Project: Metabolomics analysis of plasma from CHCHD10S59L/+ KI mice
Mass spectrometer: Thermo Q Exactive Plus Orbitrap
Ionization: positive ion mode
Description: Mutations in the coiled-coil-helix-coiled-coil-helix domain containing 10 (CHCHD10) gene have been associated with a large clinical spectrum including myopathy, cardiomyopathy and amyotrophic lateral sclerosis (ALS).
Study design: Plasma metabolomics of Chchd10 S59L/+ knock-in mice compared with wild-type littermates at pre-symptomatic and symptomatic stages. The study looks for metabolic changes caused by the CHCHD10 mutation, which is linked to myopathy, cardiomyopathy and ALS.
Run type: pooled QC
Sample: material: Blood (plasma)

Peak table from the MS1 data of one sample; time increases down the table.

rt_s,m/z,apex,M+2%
78,101.060,5.9e5,-
78,272.223,1.3e6,-
78,258.207,1.2e6,-
78,291.217,1.2e6,-
78,236.201,1.1e6,-
78,433.380,1.0e6,-
78,494.193,1.0e6,-
78,508.328,8.9e5,-
78,354.265,8.2e5,-
78,416.229,5.8e5,-
78,403.176,5.7e5,-
78,327.134,5.3e5,-
78,251.140,2.8e6,-
78,278.220,2.2e6,-
78,268.191,2.0e6,-
78,425.412,1.6e6,-
78,151.148,1.6e6,-
78,284.223,1.6e6,-
78,354.301,1.3e6,-
78,217.155,1.1e6,-
78,389.197,1.0e6,-
78,274.181,8.9e5,-
78,229.181,8.1e5,-
78,419.146,6.7e5,-
78,183.102,6.4e5,-
78,205.159,6.3e5,-
78,391.179,2.6e6,-
78,355.296,2.2e6,-
78,224.092,2.2e6,-
78,196.170,2.1e6,-
78,223.170,1.9e6,-
78,347.223,1.8e6,-
78,324.135,1.4e6,-
78,144.983,1.2e6,-
78,342.229,1.1e6,-
78,340.249,1.0e6,-
78,359.328,9.1e5,-
78,270.207,6.4e5,-
78,456.224,5.3e5,-
78,184.986,4.9e5,-
79,161.133,3.1e6,-
79,285.124,2.5e6,-
79,259.206,2.0e6,-
79,452.396,1.7e6,-
79,256.119,1.3e6,-
79,390.221,1.2e6,-
79,207.123,9.0e5,-
79,405.192,8.8e5,-
79,511.412,8.5e5,-
79,386.255,8.2e5,-
79,421.380,8.0e5,-
79,623.501,6.9e5,-
79,174.076,6.5e5,-
79,215.165,6.2e5,-
79,329.187,6.1e5,-
79,355.212,5.5e5,-
79,373.307,4.9e5,-
79,189.092,4.9e5,-
79,179.143,3.6e6,-
79,237.124,2.6e6,-
79,344.244,2.2e6,-
79,357.312,2.1e6,-
79,210.186,1.7e6,-
79,169.086,1.1e6,-
79,389.172,1.0e6,-
79,298.166,8.9e5,-
79,236.084,8.9e5,-
79,207.102,8.8e5,-
79,274.217,8.7e5,-
79,403.151,8.6e5,-
79,290.176,8.5e5,-
79,302.176,7.6e5,-
79,115.076,7.5e5,-
79,690.554,7.3e5,-
79,440.229,7.0e5,-
79,213.149,6.4e5,-
79,338.234,6.4e5,-
79,267.196,6.2e5,-
79,247.133,5.9e5,-
79,350.233,5.7e5,-
79,307.210,5.7e5,-
79,280.192,5.2e5,-
79,197.154,3.0e6,-
79,142.159,2.9e6,-
79,203.140,2.9e6,-
79,324.218,2.3e6,-
79,278.095,1.9e6,-
79,334.236,1.8e6,-
79,266.212,1.2e6,-
79,185.165,1.2e6,-
79,421.354,1.0e6,-
79,207.139,8.2e5,-
79,407.174,8.1e5,-
79,252.160,7.7e5,-
79,178.100,7.3e5,-
79,264.160,7.2e5,-
79,322.239,7.0e5,-
79,265.144,6.6e5,-
79,353.245,6.3e5,-
79,267.123,6.2e5,-
